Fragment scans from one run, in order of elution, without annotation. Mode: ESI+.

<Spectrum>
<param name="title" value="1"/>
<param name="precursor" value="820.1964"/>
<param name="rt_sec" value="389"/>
<mzs>102.061 111.066 113.053 115.070 117.084 124.073 131.063 133.078 134.080 144.068 146.085 155.089 159.091 166.080 168.095 175.086 177.101 178.105 188.092 190.108 199.113 203.115 210.099 219.109 221.125 222.130 265.148 309.174</mzs>
<intensities>43.7 2.9 8.9 3.7 8.5 39.9 9.1 100.0 9.1 10.0 36.0 21.7 4.8 6.9 9.8 9.8 59.9 7.1 4.4 5.4 7.6 2.8 2.7 3.3 14.9 2.7 6.9 2.9</intensities>
</Spectrum>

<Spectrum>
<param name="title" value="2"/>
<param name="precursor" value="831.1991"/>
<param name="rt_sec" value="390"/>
<mzs>102.062 111.068 113.053 117.084 124.074 131.062 133.078 134.082 144.069 146.085 155.089 159.093 161.108 166.079 168.096 175.085 177.101 178.104 188.091 190.109 199.114 210.104 212.119 219.108 221.124 265.148 303.153 309.172</mzs>
<intensities>37.4 2.6 3.2 7.6 36.5 8.2 100.0 5.6 10.7 31.9 19.5 5.1 3.1 8.0 12.6 9.9 59.8 4.5 5.7 5.3 9.0 3.4 2.5 2.9 15.9 4.8 2.6 2.8</intensities>
</Spectrum>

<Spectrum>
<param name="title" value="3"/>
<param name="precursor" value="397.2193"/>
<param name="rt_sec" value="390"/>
<mzs>107.042 108.075 115.050 118.976 126.083 133.089 150.082 157.092 165.080 167.082 168.091 168.135 169.095 180.091 229.102 233.151 234.148 257.087 266.049 271.102 272.111 273.113 274.125 275.156 293.166 297.196 381.148 381.300</mzs>
<intensities>27.1 33.8 4.8 6.0 6.6 7.9 20.2 4.8 4.9 7.9 100.0 5.2 13.4 9.2 5.3 13.2 5.4 5.4 6.6 8.7 29.5 9.8 22.7 16.4 13.2 5.0 5.1 5.8</intensities>
</Spectrum>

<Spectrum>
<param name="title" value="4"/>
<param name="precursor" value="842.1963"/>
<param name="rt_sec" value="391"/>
<mzs>102.061 111.065 113.052 115.067 117.083 124.072 131.060 133.076 134.079 144.066 146.084 155.088 157.074 159.089 161.106 166.077 168.094 175.083 177.099 178.102 188.088 190.106 199.111 219.106 221.123 232.112 265.146 309.169</mzs>
<intensities>34.3 2.5 6.4 3.9 8.3 39.8 10.0 100.0 5.6 7.2 36.4 20.5 2.4 4.8 4.8 7.1 10.0 8.6 57.1 4.4 6.1 3.9 8.1 4.6 18.3 2.4 4.6 3.1</intensities>
</Spectrum>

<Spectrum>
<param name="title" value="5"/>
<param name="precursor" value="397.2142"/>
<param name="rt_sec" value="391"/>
<mzs>95.083 107.042 108.042 108.074 109.053 140.866 150.080 166.079 168.090 169.094 180.091 190.223 192.065 197.091 202.093 213.100 226.103 233.152 271.115 272.109 274.123 275.093 275.151 283.152 289.132 293.163 343.143 381.160</mzs>
<intensities>5.2 39.2 7.4 21.7 7.9 5.0 18.8 6.3 100.0 16.2 10.6 4.9 4.9 4.5 4.5 6.9 6.7 11.8 8.3 34.7 31.9 5.8 6.3 7.1 4.9 15.1 5.4 5.2</intensities>
</Spectrum>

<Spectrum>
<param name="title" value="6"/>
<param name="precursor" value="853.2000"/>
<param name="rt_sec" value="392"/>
<mzs>102.061 113.051 115.067 117.083 124.072 131.061 133.076 134.079 144.066 146.083 155.088 157.072 159.091 161.107 166.077 168.094 175.082 177.099 178.101 188.089 190.105 199.110 210.101 219.106 221.121 243.135 265.145 309.166</mzs>
<intensities>32.3 5.3 3.1 9.2 40.6 9.1 100.0 3.5 12.1 27.6 21.1 2.7 4.1 3.4 7.0 15.4 10.0 61.6 6.2 4.8 4.7 9.0 3.5 3.9 14.2 3.4 7.1 2.7</intensities>
</Spectrum>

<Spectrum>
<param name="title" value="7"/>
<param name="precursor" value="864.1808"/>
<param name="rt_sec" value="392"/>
<mzs>102.057 111.061 113.048 115.063 117.080 124.068 131.057 133.072 134.076 144.062 146.079 155.083 157.067 159.086 166.073 168.088 175.078 177.094 178.096 180.083 188.083 190.100 199.105 201.089 219.100 221.115 232.105 265.136</mzs>
<intensities>40.2 5.7 4.2 3.0 9.8 34.3 6.1 100.0 5.8 11.8 29.8 18.3 3.2 5.3 8.2 11.5 8.0 54.4 6.2 2.9 5.2 5.6 7.0 3.3 2.9 20.2 2.7 5.2</intensities>
</Spectrum>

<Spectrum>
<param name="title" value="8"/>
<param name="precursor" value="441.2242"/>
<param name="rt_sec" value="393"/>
<mzs>102.056 124.069 126.078 133.073 137.052 146.079 148.024 151.058 163.002 168.084 169.079 174.057 180.049 180.084 196.066 208.039 209.042 236.065 257.082 266.035 282.081 286.044 289.133 297.139 301.125 312.075 315.134 343.130</mzs>
<intensities>21.7 19.6 12.9 33.2 9.2 20.8 9.5 12.5 9.6 21.3 10.6 13.5 12.7 11.7 11.6 100.0 11.4 9.5 10.1 9.2 11.3 11.0 12.9 10.3 13.8 30.6 13.0 22.3</intensities>
</Spectrum>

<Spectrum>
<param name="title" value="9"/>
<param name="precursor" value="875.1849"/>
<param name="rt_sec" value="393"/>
<mzs>102.057 111.062 113.048 117.078 124.068 131.056 133.072 134.076 135.086 144.061 146.078 155.083 157.069 159.084 161.101 166.072 168.088 175.077 177.093 178.097 188.084 190.100 199.103 210.096 219.098 221.114 243.126 265.137</mzs>
<intensities>27.7 2.8 5.6 6.3 31.9 5.3 100.0 5.9 2.8 8.8 27.3 16.5 2.9 4.7 3.5 6.5 12.2 9.2 50.4 5.0 4.8 3.1 8.2 2.8 3.9 13.3 4.0 4.7</intensities>
</Spectrum>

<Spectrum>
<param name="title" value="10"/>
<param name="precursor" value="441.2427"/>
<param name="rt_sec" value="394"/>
<mzs>102.060 120.078 132.000 133.079 153.117 160.116 166.075 167.943 168.086 175.086 176.035 180.089 194.119 208.048 233.071 236.084 250.099 258.089 265.107 266.043 272.106 274.098 301.141 306.125 318.109 318.141 343.143 350.212</mzs>
<intensities>25.7 15.1 16.5 35.0 23.0 15.1 15.9 15.3 23.8 20.6 15.9 36.5 16.1 100.0 18.3 23.4 15.1 16.1 16.5 29.9 15.7 15.3 16.7 17.5 18.1 20.2 16.7 17.5</intensities>
</Spectrum>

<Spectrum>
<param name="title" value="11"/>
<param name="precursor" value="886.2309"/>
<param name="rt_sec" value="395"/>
<mzs>102.062 113.053 115.070 117.083 124.073 131.062 133.077 134.081 144.068 146.085 155.089 159.091 161.106 166.080 168.097 175.084 177.101 178.105 180.091 188.092 190.107 199.112 221.125 254.127 265.149 343.144 593.296 594.299</mzs>
<intensities>39.0 7.6 4.4 8.9 39.9 14.3 100.0 7.1 20.3 34.4 21.9 4.7 5.4 10.8 13.0 11.7 68.0 7.0 6.5 14.1 9.3 7.6 22.8 4.6 7.4 4.9 12.5 6.4</intensities>
</Spectrum>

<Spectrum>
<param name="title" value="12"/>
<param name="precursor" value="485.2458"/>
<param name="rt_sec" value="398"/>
<mzs>102.057 117.029 124.068 131.047 133.072 134.077 137.050 139.034 144.062 155.080 160.973 166.070 168.089 174.056 177.095 178.099 180.084 184.054 189.026 195.051 196.066 207.035 218.074 239.083 249.087 277.065 359.146 481.209</mzs>
<intensities>30.9 13.3 33.6 20.1 100.0 16.4 16.1 11.2 14.6 12.3 10.2 25.1 14.8 18.7 45.3 11.7 18.5 14.0 12.0 11.9 26.7 11.5 12.4 10.5 13.6 10.7 10.9 12.6</intensities>
</Spectrum>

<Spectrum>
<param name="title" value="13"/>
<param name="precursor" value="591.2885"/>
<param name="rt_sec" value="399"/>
<mzs>102.056 113.048 115.064 117.024 124.066 133.070 134.080 137.050 144.061 146.075 155.081 166.069 168.085 174.051 177.092 180.080 221.114 226.057 233.047 240.085 303.132 343.124 344.131 345.140 464.164 468.192 470.209 481.210</mzs>
<intensities>49.5 7.7 8.3 8.0 47.6 100.0 8.3 8.7 16.3 24.1 13.9 16.2 20.6 8.0 59.7 42.4 9.4 9.9 7.0 8.0 23.9 10.7 9.7 25.6 7.9 7.3 30.1 10.7</intensities>
</Spectrum>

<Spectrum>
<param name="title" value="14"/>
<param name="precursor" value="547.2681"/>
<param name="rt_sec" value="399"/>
<mzs>102.056 111.061 113.045 124.066 131.053 133.070 134.075 137.048 144.060 146.075 149.064 152.042 155.080 159.082 166.070 168.086 174.052 177.091 178.095 180.080 188.081 190.096 221.112 349.142 393.161 437.183 481.202 525.228</mzs>
<intensities>56.1 6.7 3.3 54.2 7.2 100.0 6.8 3.6 9.9 20.6 3.6 5.3 14.0 4.7 7.3 7.2 6.4 46.1 5.9 4.8 4.0 4.5 5.0 3.9 3.6 4.8 4.4 4.3</intensities>
</Spectrum>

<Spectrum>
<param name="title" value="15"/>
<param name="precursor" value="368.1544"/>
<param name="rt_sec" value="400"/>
<mzs>91.049 105.061 116.059 117.060 119.073 121.090 129.057 131.071 131.998 132.999 133.088 143.071 145.089 146.011 160.028 161.116 174.004 187.130 192.014 204.155 219.098 262.139 263.136 308.138 309.144 322.154 323.154 368.154</mzs>
<intensities>8.4 11.0 8.6 13.9 19.6 8.8 8.9 12.4 100.0 12.6 20.7 11.9 15.0 20.2 10.4 8.6 9.3 15.3 24.1 16.4 13.8 32.3 11.8 52.0 11.4 41.5 10.7 44.0</intensities>
</Spectrum>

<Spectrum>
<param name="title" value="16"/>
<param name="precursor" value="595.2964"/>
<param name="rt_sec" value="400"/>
<mzs>102.059 124.069 133.074 134.076 137.047 144.064 146.080 147.020 155.084 160.029 166.073 168.089 177.095 180.085 181.088 182.041 188.084 221.116 301.125 303.143 304.146 344.138 345.148 346.151 470.221 471.224 569.263 595.293</mzs>
<intensities>29.6 26.2 64.4 7.5 7.9 23.3 21.4 7.0 8.0 8.7 15.1 9.2 51.6 100.0 15.5 8.5 7.6 12.1 7.0 31.7 10.7 8.4 47.0 12.0 87.2 23.2 6.9 52.1</intensities>
</Spectrum>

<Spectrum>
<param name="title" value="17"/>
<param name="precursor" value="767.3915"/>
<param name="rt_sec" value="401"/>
<mzs>102.058 117.080 124.069 131.056 133.074 134.077 144.064 146.079 155.084 166.073 168.088 175.077 177.095 180.084 182.042 188.085 190.102 193.091 199.073 199.107 210.097 221.116 232.109 265.136 287.119 350.147 368.154 474.128</mzs>
<intensities>48.5 9.6 39.0 7.7 100.0 8.5 41.7 46.5 16.1 26.5 18.9 9.7 69.6 17.8 9.5 25.0 10.3 10.4 8.1 8.5 18.2 15.7 9.5 10.7 7.9 8.8 11.8 8.5</intensities>
</Spectrum>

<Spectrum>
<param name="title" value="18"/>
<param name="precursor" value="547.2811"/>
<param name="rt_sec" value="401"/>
<mzs>102.058 111.062 113.049 124.068 131.054 133.074 134.076 135.084 144.062 146.078 152.045 155.084 166.075 168.089 174.055 177.095 180.084 181.028 181.087 196.066 199.103 221.114 277.068 299.118 393.168 394.177 481.222 525.234</mzs>
<intensities>72.2 9.8 10.1 52.3 8.2 100.0 12.2 6.9 15.3 29.5 6.9 23.3 10.2 17.2 9.4 53.0 12.0 7.2 7.0 9.6 6.7 11.1 8.3 6.7 8.8 6.5 6.4 13.6</intensities>
</Spectrum>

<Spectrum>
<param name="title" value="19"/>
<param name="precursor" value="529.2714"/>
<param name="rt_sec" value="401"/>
<mzs>102.058 113.048 124.068 131.048 133.073 137.050 138.014 139.036 144.063 146.078 147.022 150.083 152.047 160.027 166.076 168.087 169.093 174.055 177.095 180.083 182.041 221.117 251.053 257.164 284.106 331.137 349.149 481.212</mzs>
<intensities>72.9 11.4 40.5 17.7 100.0 12.9 14.8 12.2 33.1 51.2 12.5 17.9 15.8 22.7 25.9 53.7 12.2 32.6 49.9 34.6 12.4 14.0 11.8 12.9 11.3 14.7 11.2 13.0</intensities>
</Spectrum>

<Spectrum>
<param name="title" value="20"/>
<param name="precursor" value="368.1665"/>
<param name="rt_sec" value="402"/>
<mzs>93.064 105.064 116.064 117.063 119.078 121.094 131.008 131.078 132.003 133.007 145.093 146.017 151.048 158.017 159.103 172.031 174.996 187.136 192.019 194.096 204.166 219.106 262.146 308.147 309.152 322.166 323.166 368.165</mzs>
<intensities>8.5 11.9 10.7 13.7 12.5 6.3 15.0 7.6 100.0 6.2 12.6 9.8 7.3 7.6 8.4 7.2 6.3 10.2 9.5 6.1 7.4 7.7 22.5 41.2 9.4 25.0 6.0 26.0</intensities>
</Spectrum>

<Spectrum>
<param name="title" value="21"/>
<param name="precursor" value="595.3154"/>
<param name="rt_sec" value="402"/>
<mzs>102.062 113.054 124.073 133.078 144.068 146.085 155.089 166.079 168.095 174.060 175.084 177.101 180.091 181.094 188.091 196.073 221.124 303.152 344.152 345.160 393.185 437.207 470.236 471.239 481.233 525.253 569.277 595.313</mzs>
<intensities>52.2 5.5 41.3 100.0 18.3 31.6 16.3 17.4 10.8 6.2 7.8 56.3 56.9 7.6 6.5 6.5 9.5 15.5 6.5 26.5 5.3 5.1 33.1 12.0 5.4 5.3 5.7 23.5</intensities>
</Spectrum>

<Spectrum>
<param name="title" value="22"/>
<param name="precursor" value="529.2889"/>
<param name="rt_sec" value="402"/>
<mzs>102.062 124.073 131.052 133.078 137.054 138.023 139.043 144.068 146.084 152.051 155.088 160.038 161.055 166.079 168.094 174.061 177.100 182.049 193.097 196.075 199.082 218.082 221.125 233.054 251.067 337.145 342.198 437.210</mzs>
<intensities>60.1 50.2 18.7 100.0 19.2 22.0 14.1 24.0 38.8 21.1 20.8 12.3 16.5 20.4 25.8 22.3 67.4 12.4 11.8 19.1 13.4 12.1 15.2 16.7 12.4 11.7 15.2 11.7</intensities>
</Spectrum>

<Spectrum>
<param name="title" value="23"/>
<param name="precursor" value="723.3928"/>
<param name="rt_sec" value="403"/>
<mzs>102.062 117.084 124.074 133.078 134.083 144.069 146.084 155.088 166.079 168.095 175.087 177.101 180.090 188.091 210.105 221.124 232.113 240.096 254.130 279.799 305.168 309.125 310.134 419.201 432.186 470.231 595.317 701.348</mzs>
<intensities>57.9 11.7 34.2 100.0 16.0 39.2 30.1 12.8 39.8 31.0 13.0 88.5 49.3 37.3 17.9 34.3 25.6 11.7 16.9 10.6 11.9 55.1 10.5 10.3 16.3 10.9 18.3 11.5</intensities>
</Spectrum>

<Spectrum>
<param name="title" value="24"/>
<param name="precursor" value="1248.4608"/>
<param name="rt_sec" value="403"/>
<mzs>104.048 120.074 126.044 133.078 166.078 171.138 177.103 199.135 217.106 218.107 235.107 245.116 261.146 285.103 354.158 355.157 374.154 1152.694 1161.408 1204.113 1204.450 1204.764 1205.124 1210.508 1223.456 1223.804 1239.447 1248.457</mzs>
<intensities>17.5 54.1 19.2 18.5 18.6 57.5 22.8 31.8 100.0 18.7 18.3 18.7 15.9 14.9 32.2 14.8 23.6 16.8 16.4 21.5 19.2 17.3 23.5 16.4 19.2 22.6 14.0 98.2</intensities>
</Spectrum>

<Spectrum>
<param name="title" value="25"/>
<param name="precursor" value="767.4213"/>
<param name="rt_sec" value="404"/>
<mzs>102.062 124.074 126.083 133.078 134.081 144.068 146.086 155.088 165.075 166.078 168.093 177.101 180.091 188.091 190.109 192.091 199.114 210.103 221.123 232.108 233.057 254.131 265.150 276.140 289.136 303.153 331.148 463.178</mzs>
<intensities>40.0 32.4 11.3 100.0 13.1 36.5 26.2 20.0 14.3 38.5 23.4 70.8 26.5 39.8 10.2 11.2 12.1 23.9 24.8 9.9 11.4 17.6 13.3 9.7 11.2 12.6 10.2 10.3</intensities>
</Spectrum>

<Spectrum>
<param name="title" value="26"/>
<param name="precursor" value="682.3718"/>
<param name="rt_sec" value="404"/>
<mzs>102.062 113.055 117.085 124.073 131.061 133.078 143.060 144.069 146.086 155.089 166.080 168.097 175.081 177.102 178.106 180.090 182.045 188.092 190.109 199.114 207.776 210.101 221.124 265.147 271.129 349.165 435.202 481.238</mzs>
<intensities>43.2 8.2 12.6 49.4 9.9 100.0 7.1 19.3 35.5 17.9 20.4 25.0 7.3 62.8 8.9 7.0 6.1 12.6 8.1 6.6 6.6 12.5 16.2 11.7 7.2 6.2 6.1 9.5</intensities>
</Spectrum>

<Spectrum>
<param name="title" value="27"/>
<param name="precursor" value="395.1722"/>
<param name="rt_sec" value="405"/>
<mzs>107.043 108.045 120.071 133.094 134.052 148.062 152.062 166.074 174.080 188.095 212.091 226.109 228.117 229.119 230.123 243.133 244.117 253.117 271.128 272.111 273.110 288.129 289.136 289.179 290.137 291.141 393.159 395.169</mzs>
<intensities>35.8 3.0 2.9 2.9 6.4 3.1 6.8 3.0 3.0 8.8 2.7 3.3 3.5 57.7 7.9 5.6 5.3 4.6 9.6 8.6 3.6 4.0 100.0 5.4 17.2 3.9 2.8 5.3</intensities>
</Spectrum>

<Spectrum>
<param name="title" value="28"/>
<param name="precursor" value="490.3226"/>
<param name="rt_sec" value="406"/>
<mzs>121.056 124.071 131.054 133.079 146.082 152.049 156.093 159.108 165.079 166.077 177.099 179.059 196.076 198.095 255.196 256.199 273.205 274.205 383.269 384.280 412.294 413.304 430.304 431.308 469.228 472.311 473.315 490.319</mzs>
<intensities>10.5 17.9 8.9 14.2 10.2 14.7 7.4 13.0 9.5 11.9 8.7 7.1 11.6 6.8 29.9 10.5 35.0 13.9 31.8 11.8 20.4 6.8 100.0 24.1 7.6 8.4 10.1 38.2</intensities>
</Spectrum>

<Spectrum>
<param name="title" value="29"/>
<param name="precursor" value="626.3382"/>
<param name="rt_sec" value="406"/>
<mzs>102.061 113.053 117.083 122.055 124.073 133.077 134.082 139.043 143.059 144.068 146.085 152.050 155.089 166.080 168.094 177.101 178.104 180.092 182.048 188.090 196.074 210.101 221.123 232.114 265.152 393.186 525.251 613.298</mzs>
<intensities>42.3 5.1 6.8 6.3 39.9 100.0 9.2 6.2 5.1 14.0 35.2 5.0 17.2 15.9 11.4 69.5 7.2 8.2 6.3 9.3 7.7 7.3 14.5 6.7 5.2 6.3 5.9 5.0</intensities>
</Spectrum>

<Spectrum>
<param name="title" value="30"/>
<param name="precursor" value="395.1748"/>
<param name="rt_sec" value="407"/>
<mzs>107.044 110.052 134.053 152.061 166.075 174.081 188.096 201.129 212.093 216.108 227.110 229.121 230.122 231.132 243.132 244.119 253.119 254.101 261.142 271.128 272.113 273.109 288.131 289.138 290.141 291.144 301.133 395.176</mzs>
<intensities>37.5 2.6 4.5 14.3 3.0 3.4 3.6 2.5 2.3 2.2 1.9 62.8 12.5 2.1 4.5 3.4 1.9 2.2 3.6 11.2 4.4 3.9 3.8 100.0 16.3 2.7 1.9 3.4</intensities>
</Spectrum>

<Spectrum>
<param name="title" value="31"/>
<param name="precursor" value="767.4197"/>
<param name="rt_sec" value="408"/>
<mzs>102.062 117.083 122.062 124.073 133.079 134.082 137.055 144.068 146.083 155.091 166.080 168.097 175.089 177.101 180.093 188.091 196.072 199.084 206.070 210.107 221.123 232.119 236.114 254.133 289.138 293.168 303.153 331.150</mzs>
<intensities>42.6 13.3 12.5 55.4 100.0 14.4 12.5 39.9 48.5 18.6 38.6 23.6 17.5 52.0 22.2 44.9 13.5 15.5 13.9 29.2 31.0 12.5 13.9 12.9 20.8 12.8 13.9 13.7</intensities>
</Spectrum>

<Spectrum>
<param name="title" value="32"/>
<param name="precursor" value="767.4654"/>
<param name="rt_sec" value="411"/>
<mzs>102.069 124.083 131.070 133.087 134.094 136.075 144.080 146.097 166.089 168.104 175.095 177.110 180.102 181.047 181.105 188.102 206.082 232.130 253.142 289.159 293.191 315.153 331.080 395.151 396.158 595.322 595.357 613.362</mzs>
<intensities>19.8 24.8 10.7 100.0 13.5 10.7 19.5 18.9 26.0 28.9 12.8 44.3 20.5 10.3 11.2 22.7 12.0 11.7 10.9 11.8 10.3 10.6 11.6 74.3 20.7 10.9 10.2 11.1</intensities>
</Spectrum>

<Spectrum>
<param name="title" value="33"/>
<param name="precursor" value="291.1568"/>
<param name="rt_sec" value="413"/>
<mzs>66.965 74.881 95.079 103.071 105.068 106.060 107.045 107.067 108.077 115.953 122.098 131.078 133.004 133.056 136.079 137.053 143.076 148.068 149.090 159.134 165.037 165.889 166.079 167.080 175.062 236.147 249.136 280.139</mzs>
<intensities>5.4 5.1 5.0 4.3 7.7 13.4 4.7 11.2 8.8 4.3 4.9 5.4 4.5 4.3 4.2 20.6 4.3 5.6 5.2 5.7 4.1 4.4 100.0 14.7 4.7 6.1 4.3 6.0</intensities>
</Spectrum>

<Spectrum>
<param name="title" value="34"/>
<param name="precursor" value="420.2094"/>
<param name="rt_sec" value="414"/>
<mzs>124.070 130.059 131.062 164.062 166.078 167.081 180.093 222.104 235.111 236.118 258.020 277.120 280.106 286.013 287.016 291.157 295.131 296.133 297.136 303.155 318.037</mzs>
<intensities>1.4 20.2 1.6 1.6 33.5 3.5 9.9 1.8 2.5 1.4 2.5 2.2 2.5 9.4 1.4 1.6 100.0 19.8 2.2 1.5 1.5</intensities>
</Spectrum>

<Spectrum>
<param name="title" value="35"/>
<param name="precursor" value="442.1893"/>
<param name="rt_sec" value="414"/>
<mzs>126.085 130.058 146.050 147.058 150.087 166.076 167.087 168.094 180.096 188.060 189.064 202.073 207.079 281.151 287.144 297.110 299.124 313.137 314.141 316.139 317.111 318.115 319.122 325.139 326.149 381.162 420.227 442.190</mzs>
<intensities>12.3 11.0 10.2 17.2 8.6 10.9 11.9 14.1 13.1 27.7 25.5 36.1 7.0 9.3 9.4 15.0 7.7 34.5 9.6 7.6 68.0 30.7 9.4 17.9 6.6 6.5 6.5 100.0</intensities>
</Spectrum>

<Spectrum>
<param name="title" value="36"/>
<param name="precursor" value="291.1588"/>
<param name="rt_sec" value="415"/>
<mzs>99.039 104.977 106.059 108.076 109.061 121.067 123.114 124.072 125.055 125.084 133.101 137.053 145.116 148.066 151.080 165.087 166.080 167.036 167.081 168.092 176.067 192.145 231.111 233.156 243.113 252.110 262.233 275.108</mzs>
<intensities>9.2 9.9 26.1 17.2 12.6 14.3 9.5 21.2 17.0 10.2 9.7 81.4 17.6 12.1 10.4 9.4 100.0 12.9 9.4 14.5 10.1 9.2 9.4 9.4 9.8 9.4 10.1 10.1</intensities>
</Spectrum>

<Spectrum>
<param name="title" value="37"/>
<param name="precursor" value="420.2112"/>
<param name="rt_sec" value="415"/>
<mzs>124.072 130.060 131.063 136.069 161.128 164.063 166.079 167.082 180.094 181.097 222.107 235.112 249.128 258.021 277.122 280.109 281.109 286.015 287.020 291.157 295.133 296.135 297.136 303.160 318.040 385.292</mzs>
<intensities>1.1 20.1 1.5 1.2 1.2 1.9 36.0 3.2 11.4 1.1 1.6 2.7 1.5 2.2 2.3 4.0 1.2 9.4 1.4 1.4 100.0 20.9 2.8 2.2 2.3 2.4</intensities>
</Spectrum>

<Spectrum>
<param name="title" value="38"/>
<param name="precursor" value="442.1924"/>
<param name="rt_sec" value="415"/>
<mzs>108.077 126.082 130.059 132.007 134.087 145.091 146.051 147.058 163.142 168.088 169.102 188.059 189.069 202.075 281.215 282.126 297.108 301.138 313.138 314.144 315.146 316.146 317.113 318.117 319.118 325.140 344.154 442.193</mzs>
<intensities>9.0 10.5 15.4 8.1 14.5 11.7 9.0 17.0 9.8 11.6 8.2 31.8 22.7 43.2 8.6 12.3 14.9 9.7 40.6 17.1 9.0 9.5 83.9 19.3 8.2 23.9 11.0 100.0</intensities>
</Spectrum>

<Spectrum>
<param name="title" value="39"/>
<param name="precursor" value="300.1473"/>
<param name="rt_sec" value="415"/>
<mzs>107.080 112.072 115.048 122.093 123.039 124.068 131.044 132.044 138.086 141.064 148.040 148.072 151.094 164.103 169.058 170.060 173.053 180.094 187.068 188.073 197.051 215.060 215.108 216.064 229.126 230.129 237.090 243.139</mzs>
<intensities>6.6 8.2 8.6 5.9 7.3 6.6 24.0 6.8 12.0 55.0 6.0 6.8 10.5 10.2 100.0 12.6 14.2 32.6 15.0 9.5 26.5 46.0 5.9 6.8 6.0 11.1 7.4 27.6</intensities>
</Spectrum>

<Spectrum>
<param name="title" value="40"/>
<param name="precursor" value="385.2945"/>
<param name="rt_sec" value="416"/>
<mzs>95.046 105.064 107.080 119.080 131.080 133.096 135.111 145.094 147.111 159.111 161.125 168.092 175.140 183.062 185.122 187.137 201.072 213.153 219.080 221.127 230.132 237.091 239.138 239.166 258.068 343.147 349.282 385.297</mzs>
<intensities>32.6 45.3 42.5 32.2 30.4 48.8 49.9 61.1 46.4 80.3 39.4 49.7 38.3 77.1 38.9 31.3 43.7 35.4 73.8 42.5 42.4 100.0 51.2 30.6 43.7 31.1 35.5 58.4</intensities>
</Spectrum>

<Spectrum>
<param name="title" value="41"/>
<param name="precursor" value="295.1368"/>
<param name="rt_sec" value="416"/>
<mzs>106.065 108.076 117.054 120.079 130.061 132.076 134.090 136.072 137.057 160.072 164.064 166.082 168.098 194.093 196.094 206.079 219.086 220.092 221.100 222.109 234.112 235.117 236.125 249.129 250.136 277.126 280.114 295.136</mzs>
<intensities>15.1 16.6 10.0 11.6 29.2 13.5 13.4 18.3 13.1 10.6 20.2 23.4 12.6 18.3 11.7 10.6 11.7 31.9 40.3 27.4 24.1 59.1 23.1 30.5 12.8 32.9 57.0 100.0</intensities>
</Spectrum>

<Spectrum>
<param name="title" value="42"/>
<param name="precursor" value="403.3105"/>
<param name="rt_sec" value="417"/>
<mzs>109.098 119.082 121.101 145.096 157.097 159.112 161.126 163.140 168.095 173.126 175.144 179.101 180.096 185.124 199.142 200.141 213.160 214.124 214.159 227.174 239.178 253.187 255.200 343.195 367.294 385.302 386.306 403.314</mzs>
<intensities>22.0 30.5 29.7 100.0 25.3 41.8 23.5 39.5 31.9 58.2 27.9 21.7 76.0 53.8 39.3 29.3 22.9 21.3 24.4 47.0 38.9 46.6 51.9 24.6 29.2 77.4 32.1 21.8</intensities>
</Spectrum>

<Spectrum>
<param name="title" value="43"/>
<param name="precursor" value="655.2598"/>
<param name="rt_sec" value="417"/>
<mzs>101.071 102.064 113.062 124.077 126.091 133.081 144.074 145.074 146.090 166.089 168.097 175.093 177.107 178.114 180.096 188.099 210.110 221.134 222.125 238.104 293.180 306.151 333.107 383.130 466.682 569.311 596.240 655.260</mzs>
<intensities>1.8 2.7 1.7 3.5 2.0 9.4 2.4 1.8 2.9 2.2 2.0 2.1 7.1 1.5 6.9 1.5 2.2 2.5 1.4 1.7 2.9 1.4 1.7 1.6 1.4 1.5 4.2 100.0</intensities>
</Spectrum>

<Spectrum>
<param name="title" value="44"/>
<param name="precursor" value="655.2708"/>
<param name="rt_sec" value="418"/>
<mzs>102.068 124.081 133.084 146.092 155.097 166.089 168.101 172.099 175.089 177.111 180.100 190.116 218.093 221.137 235.164 286.141 287.135 295.140 296.149 297.146 299.132 303.155 325.146 401.107 525.283 576.238 652.381 655.269</mzs>
<intensities>7.6 8.1 17.0 10.1 5.2 6.3 6.8 5.7 6.6 14.6 18.7 5.2 4.5 7.8 4.6 4.5 5.2 4.4 4.6 4.4 4.7 5.7 5.3 4.4 5.3 4.6 4.5 100.0</intensities>
</Spectrum>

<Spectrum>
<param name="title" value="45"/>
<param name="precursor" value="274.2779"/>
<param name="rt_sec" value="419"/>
<mzs>93.075 102.092 103.098 106.089 107.085 119.089 130.071 139.110 143.102 147.117 150.102 161.140 172.127 183.076 185.134 190.081 199.100 202.128 203.144 206.211 212.081 225.150 226.034 230.250 231.257 256.267 257.269 274.278</mzs>
<intensities>3.2 2.1 1.6 5.7 1.7 1.9 2.0 2.2 1.8 2.1 2.0 2.6 2.0 1.9 3.8 1.7 2.3 2.1 2.1 1.7 1.8 1.9 1.6 3.8 1.7 23.9 5.2 100.0</intensities>
</Spectrum>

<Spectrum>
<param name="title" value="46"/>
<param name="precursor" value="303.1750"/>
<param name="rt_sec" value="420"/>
<mzs>60.002 105.070 120.087 122.095 130.074 136.116 148.078 148.108 149.096 161.065 165.065 180.103 181.107 186.121 201.080 210.089 215.114 229.139 230.147 231.143 240.107 241.127 243.154 244.153 266.089 272.073 286.147 301.218</mzs>
<intensities>11.8 11.7 15.1 11.5 11.7 32.7 20.4 10.9 10.6 14.5 18.5 100.0 18.1 18.8 11.2 11.2 14.0 12.8 11.1 19.3 11.8 13.1 28.7 12.3 11.2 11.1 18.2 16.4</intensities>
</Spectrum>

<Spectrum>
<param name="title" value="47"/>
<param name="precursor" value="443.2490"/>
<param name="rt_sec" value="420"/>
<mzs>121.103 126.092 130.071 145.072 145.105 148.075 149.096 150.094 157.102 165.067 166.089 175.152 180.106 189.077 202.089 216.110 257.160 292.131 293.185 305.157 314.159 315.172 316.173 317.126 318.141 318.151 319.142 389.228</mzs>
<intensities>21.1 19.9 34.0 22.4 18.2 41.8 16.8 24.8 27.5 17.2 17.3 20.4 29.8 19.2 76.5 19.2 19.7 17.0 20.2 21.4 16.8 100.0 17.9 31.3 16.7 18.2 21.9 19.6</intensities>
</Spectrum>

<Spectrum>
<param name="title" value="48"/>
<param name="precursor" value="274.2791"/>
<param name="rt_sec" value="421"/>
<mzs>88.078 102.095 103.094 104.073 106.089 116.055 124.058 125.880 132.896 137.062 137.084 147.124 150.094 187.068 205.194 209.130 210.104 212.243 227.111 228.237 230.252 231.285 233.182 251.917 256.267 257.272 263.035 274.280</mzs>
<intensities>2.0 4.8 1.7 1.7 7.8 1.8 1.6 1.9 1.8 1.6 1.8 1.7 2.7 1.7 1.6 1.6 1.6 5.5 1.7 1.7 6.0 2.0 1.8 1.7 17.7 2.6 1.9 100.0</intensities>
</Spectrum>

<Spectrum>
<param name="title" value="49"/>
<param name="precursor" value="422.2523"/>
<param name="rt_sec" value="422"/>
<mzs>103.055 108.083 126.094 130.068 131.071 150.094 166.089 168.105 169.107 180.105 181.107 233.168 275.180 293.191 294.194 295.149 296.153</mzs>
<intensities>1.1 6.0 2.9 100.0 10.4 3.9 2.5 42.0 4.1 29.4 3.5 1.3 3.2 10.2 1.3 8.6 1.9</intensities>
</Spectrum>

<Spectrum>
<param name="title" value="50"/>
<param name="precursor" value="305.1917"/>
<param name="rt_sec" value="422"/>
<mzs>120.083 121.090 124.076 126.095 136.110 138.093 149.100 149.125 155.090 160.109 162.097 165.040 166.087 179.904 180.105 181.106 182.114 183.111 202.121 204.108 212.098 213.108 222.142 224.099 243.155 244.158 285.173 303.178</mzs>
<intensities>17.8 25.4 14.1 10.9 8.1 10.6 10.2 7.2 8.5 6.0 7.6 5.8 6.8 6.2 100.0 22.6 8.2 7.8 5.8 5.8 6.1 8.8 6.2 6.0 7.9 8.0 5.9 10.2</intensities>
</Spectrum>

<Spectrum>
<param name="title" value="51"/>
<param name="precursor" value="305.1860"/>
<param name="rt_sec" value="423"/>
<mzs>98.978 104.055 105.071 110.095 120.082 121.032 121.067 121.089 124.081 131.091 149.098 162.086 167.094 180.100 180.131 181.023 181.105 185.088 214.109 224.068 242.134 243.147 248.165 253.134 256.122 264.146 273.129 290.214</mzs>
<intensities>8.2 7.8 7.2 11.9 32.6 8.0 7.7 19.3 10.7 6.9 15.9 7.0 7.7 100.0 8.9 7.4 14.2 7.2 7.4 7.8 7.2 12.8 7.4 7.2 12.9 7.7 7.9 7.5</intensities>
</Spectrum>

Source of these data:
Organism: Homo sapiens
Acquired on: maXis
Study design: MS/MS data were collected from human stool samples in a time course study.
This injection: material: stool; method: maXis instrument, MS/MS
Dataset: Human Stool Study from Human Stool
Tags: Human, Time Course, Stool
